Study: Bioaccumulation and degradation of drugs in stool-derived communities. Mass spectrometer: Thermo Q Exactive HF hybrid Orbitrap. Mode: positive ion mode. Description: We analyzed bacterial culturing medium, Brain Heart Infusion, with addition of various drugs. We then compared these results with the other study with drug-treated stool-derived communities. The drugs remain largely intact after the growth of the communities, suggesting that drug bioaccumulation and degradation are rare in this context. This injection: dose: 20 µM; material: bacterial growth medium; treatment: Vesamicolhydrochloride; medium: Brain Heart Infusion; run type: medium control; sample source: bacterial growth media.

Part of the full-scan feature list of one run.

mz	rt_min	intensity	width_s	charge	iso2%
225.160	1.68	1.0e6	8	-	-
245.077	1.68	9.2e5	4	-	-
267.171	1.68	8.8e5	8	-	-
264.138	1.68	8.3e5	5	-	-
340.023	1.68	6.8e5	4	-	-
257.150	1.68	5.8e5	24	-	-
253.155	1.68	5.0e5	7	-	-
415.198	1.68	4.8e5	6	-	-
211.090	1.68	4.5e5	5	-	-
207.113	1.68	4.5e5	6	-	-
221.129	1.68	4.4e5	7	-	-
134.071	1.68	4.2e5	5	-	-
139.963	1.68	3.4e5	11	-	-
278.114	1.69	3.1e6	4	1	-
146.071	1.69	3.0e6	4	-	-
102.103	1.69	2.8e6	4	-	-
120.056	1.69	2.7e6	4	1	-
138.043	1.69	2.7e6	4	-	-
165.085	1.69	2.5e6	4	-	-
213.124	1.69	1.9e6	8	1	-
284.140	1.69	1.7e6	6	-	-
118.123	1.69	1.6e6	6	-	-
236.971	1.69	1.3e6	3	-	-
282.155	1.69	9.3e5	3	-	-
170.093	1.69	8.8e5	4	-	-
486.177	1.69	8.5e5	2	-	-
274.274	1.69	7.4e5	9	-	-
277.997	1.69	7.1e5	4	-	-
140.071	1.69	5.8e5	6	-	-
163.060	1.69	5.7e5	5	-	-
188.165	1.69	5.4e5	8	-	-
194.081	1.69	5.2e5	6	-	-
536.308	1.69	4.8e5	6	-	-
381.050	1.69	3.6e5	3	-	-
168.066	1.69	3.6e5	6	-	-
260.186	1.69	3.3e5	6	-	-
84.081	1.69	4.1e6	4	-	-
254.124	1.69	2.2e6	3	-	-
182.104	1.69	1.6e6	3	-	-
302.114	1.69	9.1e5	3	-	-
259.079	1.69	9.1e5	2	-	-
95.050	1.69	5.9e5	2	-	-
297.146	1.69	5.5e5	3	-	-
324.228	1.69	4.4e5	4	-	-
133.061	1.69	4.1e5	3	-	-
177.102	1.69	3.9e5	3	-	-
110.035	1.69	3.7e5	2	-	-
144.081	1.70	2.2e6	3	-	-
458.062	1.70	1.0e6	2	-	-
237.097	1.70	8.6e5	3	-	-
269.338	1.70	6.5e5	4	-	-
266.879	1.70	6.4e5	3	-	-
566.093	1.70	4.9e5	2	-	-
230.129	1.70	4.7e5	3	-	-
192.102	1.70	4.6e5	5	-	-
178.073	1.70	4.4e5	4	-	-
161.108	1.71	6.0e5	4	-	-
185.129	1.71	5.4e5	3	-	-
130.159	1.71	5.2e5	9	-	-
346.188	1.71	5.1e5	5	-	-
67.026	1.71	3.7e6	5	-	-
136.076	1.71	1.3e6	3	-	-
589.120	1.71	1.3e6	4	-	-
319.162	1.71	7.1e5	2	-	-
87.092	1.71	7.1e5	4	-	-
163.087	1.71	6.9e5	3	-	-
314.223	1.71	4.1e5	3	-	-
128.107	1.72	3.1e6	5	-	-
368.029	1.72	2.5e6	7	-	-
313.162	1.72	1.3e6	3	-	-
350.156	1.72	7.8e5	2	-	-
144.113	1.72	7.4e5	4	-	-
67.276	1.72	6.4e5	5	-	-
145.061	1.72	4.9e5	3	-	-
160.108	1.73	2.0e6	4	-	-
363.050	1.73	1.9e6	7	-	-
522.103	1.73	1.8e6	4	-	-
229.097	1.73	1.1e6	6	-	-
103.131	1.73	1.0e6	18	-	-
111.092	1.73	8.5e5	10	-	-
467.200	1.73	7.5e5	4	-	-
98.512	1.73	2.4e6	9	-	-
114.408	1.73	1.7e6	3	-	-
113.725	1.73	1.3e6	2	-	-
213.087	1.73	1.3e6	3	-	-
201.087	1.73	1.2e6	4	-	-
635.162	1.73	9.0e5	2	-	-
296.033	1.73	7.0e5	6	-	-
124.076	1.74	8.0e5	5	-	-
193.064	1.74	4.8e5	4	-	-
242.118	1.74	4.5e5	3	-	-
67.277	1.74	4.3e5	5	-	-
116.144	1.75	2.3e6	17	-	-
113.726	1.75	1.5e6	3	-	-
261.145	1.75	1.1e6	6	-	-
245.129	1.75	8.3e5	5	-	-
150.058	1.75	8.2e5	5	-	-
230.144	1.75	3.1e6	3	-	-
100.112	1.75	2.2e6	6	-	-
435.082	1.75	1.8e6	4	-	-
186.124	1.75	1.1e6	3	-	-
309.229	1.75	7.3e5	4	-	-
114.091	1.76	3.0e6	3	-	-
327.050	1.76	7.7e5	3	-	-
382.167	1.76	7.5e5	5	-	-
158.027	1.77	1.3e6	35	-	-
440.109	1.77	1.1e6	2	-	-
127.087	1.77	1.1e6	2	-	-
255.018	1.77	1.0e6	4	-	-
269.186	1.77	7.4e5	5	-	-
100.087	1.77	6.5e5	3	-	-
136.048	1.77	1.9e6	3	-	-
60.064	1.77	8.1e5	6	-	-
202.123	1.77	6.8e5	51	-	-
181.988	1.78	6.4e5	2	-	-
89.042	1.78	4.1e6	3	-	-
102.092	1.78	2.9e6	5	-	-
292.129	1.78	1.1e6	3	-	-
148.114	1.78	7.0e5	5	-	-
224.012	1.78	4.9e5	8	-	-
106.069	1.79	3.2e6	3	-	-
141.001	1.79	9.8e5	49	-	-
247.119	1.79	6.4e5	4	-	-
312.192	1.80	2.2e6	3	-	-
328.916	1.80	8.0e5	6	-	-
167.118	1.80	4.6e6	5	-	-
104.405	1.80	4.3e6	3	-	-
103.810	1.80	3.7e6	3	-	-
207.207	1.81	4.2e6	2	-	-
60.081	1.81	1.9e6	4	-	-
104.407	1.81	1.6e6	2	-	-
103.808	1.81	1.4e6	4	-	-
273.145	1.81	5.7e5	4	-	-
188.128	1.82	3.5e6	7	-	-
81.034	1.82	2.9e6	3	-	-
287.889	1.82	5.8e5	3	-	-
112.087	1.82	1.2e6	3	-	-
168.121	1.82	5.7e5	4	-	-
200.996	1.82	4.3e5	5	-	-
97.969	1.83	1.2e6	5	-	-
147.113	1.83	6.9e5	9	-	-
72.081	1.84	4.6e6	4	-	-
251.176	1.84	2.0e6	3	-	-
183.989	1.84	1.1e6	7	-	-
187.087	1.84	9.6e5	2	-	-
190.108	1.84	2.6e6	3	-	-
156.102	1.84	1.4e6	3	-	-
181.988	1.84	5.5e5	10	-	-
171.113	1.84	4.2e5	5	-	-
85.077	1.85	4.2e6	3	-	-
214.119	1.85	3.0e6	3	-	-
180.102	1.85	1.9e6	2	-	-
285.160	1.85	1.8e6	3	-	-
208.181	1.85	1.4e6	3	-	-
390.176	1.85	1.0e6	3	-	-
289.155	1.85	7.0e5	3	-	-
260.201	1.85	6.6e5	2	-	-
235.144	1.85	5.0e5	3	-	-
213.160	1.85	5.0e5	1	-	-
217.064	1.85	4.9e5	2	-	-
89.060	1.85	4.7e5	23	-	-
128.082	1.85	4.2e5	2	-	-
164.082	1.85	4.2e5	3	-	-
186.981	1.85	4.0e5	4	-	-
156.077	1.86	4.8e6	3	1	-
186.076	1.86	2.7e6	3	-	-
747.372	1.86	2.6e6	4	1	12
272.128	1.86	8.2e5	2	-	-
487.277	1.86	6.3e5	4	-	-
221.129	1.86	6.2e5	8	-	-
272.161	1.86	6.1e5	4	-	-
311.106	1.86	5.8e5	2	-	-
212.092	1.86	5.4e5	3	-	-
769.354	1.86	4.9e5	2	-	-
609.361	1.86	3.8e5	2	-	-
270.095	1.86	3.6e5	2	-	-
182.129	1.86	3.5e5	3	-	-
248.113	1.86	3.5e5	4	-	-
98.072	1.86	3.4e5	5	-	-
230.103	1.86	4.3e6	4	1	-
197.129	1.86	3.7e6	3	1	-
158.093	1.86	1.8e6	2	-	-
182.081	1.86	1.0e6	5	-	-
170.093	1.86	6.6e5	2	-	-
89.116	1.86	5.9e5	12	-	-
510.293	1.86	5.4e5	3	-	-
267.171	1.86	5.3e5	3	-	-
123.092	1.86	4.3e5	10	-	-
153.102	1.87	4.5e6	12	1	-
60.045	1.87	3.7e6	12	-	-
168.102	1.87	1.8e6	2	-	-
111.092	1.87	9.3e5	5	-	-
469.266	1.87	7.1e5	3	-	-
313.212	1.87	6.3e5	3	-	-
413.240	1.87	6.0e5	5	-	-
212.103	1.87	5.5e5	7	-	-
198.113	1.87	4.7e5	3	-	-
100.112	1.87	4.6e5	11	-	-
151.076	1.88	2.1e6	3	1	-
86.061	1.88	9.7e5	9	-	-
624.247	1.88	5.3e5	5	-	-
307.144	1.88	4.8e5	3	-	-
243.145	1.88	4.5e5	4	-	-
181.097	1.88	4.0e5	5	-	-
385.245	1.88	3.5e5	4	-	-
90.055	1.89	4.0e6	13	-	-
378.239	1.89	1.2e6	5	1	-
261.124	1.89	9.8e5	3	-	-
125.091	1.89	9.8e5	20	-	-
293.114	1.89	8.9e5	2	-	-
220.108	1.89	6.9e5	2	-	-
215.103	1.89	4.6e5	5	-	-
244.202	1.89	4.2e5	2	-	-
328.187	1.89	4.0e5	4	-	-
193.109	1.89	3.6e5	5	-	-
521.225	1.89	3.4e5	2	-	-
269.186	1.89	3.6e6	6	-	-
176.092	1.89	1.3e6	4	-	-
542.283	1.89	1.0e6	3	1	-
264.114	1.89	1.0e6	2	-	-
310.213	1.89	9.2e5	3	-	-
489.308	1.89	8.7e5	5	1	-
271.144	1.89	8.6e5	3	-	-
416.323	1.89	7.4e5	4	-	-
398.240	1.89	6.7e5	5	-	-
126.055	1.89	6.3e5	26	-	-
331.198	1.89	4.6e5	4	-	-
372.225	1.89	4.4e5	3	-	-
651.372	1.89	4.0e5	2	-	-
503.253	1.89	4.0e5	4	-	-
180.113	1.89	3.5e5	4	-	-
369.214	1.89	3.4e5	5	-	-
234.134	1.89	3.3e5	5	-	-
505.230	1.90	2.4e6	3	1	-
155.082	1.90	9.6e5	3	-	-
586.381	1.90	8.0e5	3	1	-
568.298	1.90	7.9e5	5	1	-
305.150	1.90	7.7e5	4	-	-
399.224	1.90	7.0e5	7	-	-
219.113	1.90	6.5e5	5	-	-
127.087	1.90	6.3e5	3	-	-
590.283	1.90	5.5e5	3	-	-
136.076	1.90	3.6e5	5	-	-
129.066	1.90	3.4e5	11	-	-
325.187	1.90	3.4e5	3	-	-
275.103	1.91	1.2e6	3	1	-
520.241	1.91	7.2e5	2	-	-
347.197	1.91	5.4e5	4	-	-
224.128	1.91	4.8e5	6	-	-
265.118	1.91	4.1e5	6	-	-
360.213	1.91	4.1e5	5	-	-
320.172	1.91	3.6e5	2	-	-
232.154	1.91	2.2e6	3	1	-
237.160	1.91	1.7e6	4	1	-
324.203	1.91	1.7e6	4	-	-
324.064	1.91	1.4e6	5	-	-
270.145	1.91	1.1e6	5	-	-
501.271	1.91	9.9e5	2	-	-
455.323	1.91	9.0e5	5	1	-
329.043	1.91	8.6e5	5	-	-
110.060	1.91	6.9e5	3	-	-
140.107	1.91	6.7e5	3	-	-
274.176	1.91	6.2e5	4	-	-
113.071	1.91	5.7e5	3	-	-
196.145	1.91	5.3e5	3	-	-
382.184	1.91	4.9e5	3	-	-
372.213	1.91	4.7e5	4	-	-
261.145	1.91	4.5e5	5	-	-
581.366	1.91	3.7e5	3	-	-
118.123	1.91	3.7e5	9	-	-
326.171	1.91	3.7e5	9	-	-
153.041	1.92	2.3e6	3	-	-
120.081	1.92	2.3e6	5	1	-
507.282	1.92	1.8e6	3	1	-
169.257	1.92	1.4e6	2	-	-
479.212	1.92	1.3e6	3	1	-
287.172	1.92	9.6e5	4	-	-
68.130	1.92	9.1e5	3	-	-
66.116	1.92	8.1e5	3	-	-
266.187	1.92	7.2e5	4	-	-
133.072	1.92	7.1e5	3	-	-
511.149	1.92	6.5e5	3	-	-
211.108	1.92	6.3e5	5	-	-
312.130	1.92	5.5e5	3	-	-
324.129	1.92	4.6e5	4	-	-
431.265	1.92	4.4e5	5	-	-
225.160	1.92	4.4e5	6	-	-
354.166	1.92	4.3e5	5	-	-
449.201	1.92	3.9e5	3	-	-
554.214	1.92	3.8e5	3	-	-
337.224	1.92	3.7e5	4	-	-
239.150	1.92	3.6e5	4	-	-
91.055	1.92	3.3e5	9	-	-
365.182	1.93	3.7e6	3	1	-
134.071	1.93	1.9e6	3	-	-
128.107	1.93	1.9e6	3	-	-
206.085	1.93	1.9e6	3	1	-
427.219	1.93	1.9e6	3	1	-
264.135	1.93	1.6e6	6	1	-
165.102	1.93	1.2e6	4	-	-
231.134	1.93	1.0e6	8	-	-
203.049	1.93	9.3e5	4	-	-
275.139	1.93	6.2e5	4	-	-
144.102	1.93	5.7e5	16	-	-
269.132	1.93	5.3e5	3	-	-
141.066	1.93	5.2e5	6	-	-
370.070	1.93	5.0e5	5	-	-
230.116	1.93	5.0e5	5	-	-
406.198	1.93	4.5e5	3	-	-
322.187	1.93	4.4e5	2	-	-
202.180	1.93	4.0e5	3	-	-
84.045	1.93	3.9e5	7	-	-
188.139	1.93	3.5e5	3	-	-
258.145	1.93	3.3e5	5	-	-
222.171	1.93	3.6e6	3	-	-
544.241	1.93	2.0e6	3	1	-
205.064	1.93	1.8e6	3	-	-
479.262	1.93	1.2e6	2	-	-
295.129	1.93	1.2e6	3	-	-
252.147	1.93	7.1e5	3	-	-
366.202	1.93	6.8e5	3	-	-
114.055	1.93	6.4e5	6	-	-
573.304	1.93	5.0e5	3	-	-
339.167	1.93	3.9e5	5	-	-
701.387	1.93	3.5e5	3	-	-
138.091	1.94	3.8e6	3	1	-
473.277	1.94	3.6e6	3	-	-
203.103	1.94	2.7e6	5	1	-
604.335	1.94	7.1e5	3	1	-
115.087	1.94	6.7e5	3	-	-
146.129	1.94	5.8e5	3	-	-
641.330	1.94	4.4e5	4	-	-
338.183	1.94	4.2e5	2	-	-
259.144	1.94	4.0e5	6	-	-
216.123	1.94	3.9e5	3	-	-
374.183	1.94	3.9e5	2	-	-
92.037	1.94	3.7e5	14	-	-
125.071	1.95	4.6e6	4	1	-
303.171	1.95	2.7e6	5	1	-
262.098	1.95	2.0e6	2	1	-
392.255	1.95	1.5e6	3	1	-
221.103	1.95	1.4e6	3	-	-
552.376	1.95	1.3e6	7	1	-
242.186	1.95	1.3e6	3	-	-
475.293	1.95	1.1e6	4	1	-
151.087	1.95	1.1e6	3	-	-
194.129	1.95	7.3e5	3	-	-
60.058	1.95	6.6e5	9	-	-
230.186	1.95	6.3e5	3	-	-
160.133	1.95	5.5e5	6	-	-
193.097	1.95	5.5e5	3	-	-
574.287	1.95	5.1e5	3	-	-
443.324	1.95	5.0e5	4	-	-
248.140	1.95	4.8e5	7	-	-
150.066	1.95	4.8e5	2	-	-
275.160	1.95	4.2e5	9	-	-
198.113	1.95	4.1e5	3	-	-
228.134	1.95	3.9e5	6	-	-
588.376	1.95	3.6e5	3	-	-
572.366	1.95	3.4e5	3	-	-
60.064	1.95	2.3e6	8	-	-
239.176	1.95	1.7e6	2	1	-
245.129	1.95	6.5e5	5	-	-
184.097	1.95	6.2e5	3	-	-
225.085	1.95	4.0e5	4	-	-
428.251	1.95	3.8e5	3	-	-
342.181	1.95	3.5e5	4	-	-
172.108	1.96	2.0e6	3	-	-
175.087	1.96	1.8e6	2	-	-
283.129	1.96	7.0e5	3	-	-
318.218	1.96	6.2e5	3	-	-
259.104	1.96	6.2e5	2	-	-
280.996	1.96	4.9e5	5	-	-
218.093	1.96	3.5e5	5	-	-
211.119	1.97	1.5e6	2	-	-
313.155	1.97	1.3e6	4	1	-
221.092	1.97	1.1e6	4	-	-
215.049	1.97	1.0e6	5	-	-
117.103	1.97	9.0e5	3	-	-
208.156	1.97	4.9e5	2	-	-
213.160	1.97	4.8e5	7	-	-
184.083	1.97	4.0e5	2	-	-
75.069	1.97	3.9e5	2	-	-
377.227	1.98	2.9e6	6	1	-
402.308	1.98	2.4e6	3	1	-
200.092	1.98	2.2e6	3	1	-
298.115	1.98	1.1e6	3	-	-
138.103	1.98	8.6e5	2	-	-
147.055	1.98	8.5e5	2	-	-
177.139	1.98	6.8e5	2	-	-
390.176	1.98	5.2e5	3	-	-
512.287	1.98	4.7e5	2	-	-
434.277	1.98	3.8e5	3	-	-
169.097	1.98	4.2e6	2	1	-
127.073	1.98	2.1e6	3	-	-
441.307	1.98	2.0e6	5	1	-
109.076	1.98	1.8e6	3	-	-
299.197	1.98	1.5e6	3	-	-
303.134	1.98	1.2e6	3	-	-
473.345	1.98	1.2e6	2	-	-
